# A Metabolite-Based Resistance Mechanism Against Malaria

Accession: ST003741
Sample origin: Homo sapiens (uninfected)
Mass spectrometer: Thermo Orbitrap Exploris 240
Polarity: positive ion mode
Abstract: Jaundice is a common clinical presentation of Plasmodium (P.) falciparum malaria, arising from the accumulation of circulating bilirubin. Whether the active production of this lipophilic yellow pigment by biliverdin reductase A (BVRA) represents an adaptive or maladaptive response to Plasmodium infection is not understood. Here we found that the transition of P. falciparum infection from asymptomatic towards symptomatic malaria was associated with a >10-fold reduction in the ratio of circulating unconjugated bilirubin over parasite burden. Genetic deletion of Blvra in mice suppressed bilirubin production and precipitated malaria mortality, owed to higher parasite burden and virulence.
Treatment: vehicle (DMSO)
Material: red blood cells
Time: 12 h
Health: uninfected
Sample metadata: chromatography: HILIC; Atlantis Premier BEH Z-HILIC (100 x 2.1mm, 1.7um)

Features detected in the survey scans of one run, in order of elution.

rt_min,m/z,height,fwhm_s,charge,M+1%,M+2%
10.05,375.0649,7.4e4,12,-,-,-
10.08,118.0861,4.2e5,13,-,-,-
10.08,130.1588,4.1e5,54,-,-,-
10.08,139.1228,2.5e5,217,-,-,-
10.08,88.0755,2.5e5,25,-,-,-
10.08,143.1541,9.3e4,180,-,-,-
10.08,417.2217,7.4e4,5,-,-,-
10.08,253.0105,5.4e4,7,-,-,-
10.08,334.3373,4.9e4,107,-,-,-
10.10,184.9853,3.9e5,8,-,-,-
10.10,115.1228,3.9e5,10,1,8,-
10.14,132.1017,3.1e5,87,-,-,-
10.16,167.0126,2.8e5,12,-,-,-
10.20,194.1173,4.0e5,17,-,-,-
10.20,191.1388,1.6e5,8,-,-,-
10.20,192.9983,1.6e5,9,-,-,-
10.20,331.0596,7.6e4,8,-,-,-
10.20,344.0132,6.4e4,7,-,-,-
10.20,347.0336,5.3e4,7,-,-,-
10.22,177.0244,3.3e5,7,1,6,-
10.22,87.0551,1.9e5,8,-,-,-
10.22,343.0154,6.7e4,7,-,-,-
10.22,322.0313,6.3e4,7,-,-,-
10.22,321.0335,5.9e4,7,-,-,-
10.22,325.0426,5.7e4,7,-,-,-
10.22,318.0253,5.3e4,7,-,-,-
10.22,336.3104,4.7e4,350,-,-,-
10.23,154.1337,1.6e5,9,-,-,-
10.23,247.1084,1.6e5,6,1,11,-
10.23,303.0608,9.1e4,7,-,-,-
10.23,252.1439,6.6e4,8,-,-,-
10.23,104.1068,6.0e4,18,-,-,-
10.23,75.0933,5.5e4,134,-,-,-
10.23,231.0045,5.4e4,8,-,-,-
10.25,263.0823,4.8e5,6,1,9,5
10.25,72.0807,2.5e5,63,-,-,-
10.25,284.1061,1.3e5,8,-,-,-
10.25,88.0391,5.0e4,9,-,-,-
10.25,291.0144,4.9e4,6,-,-,-
10.27,118.0861,4.5e5,42,-,-,-
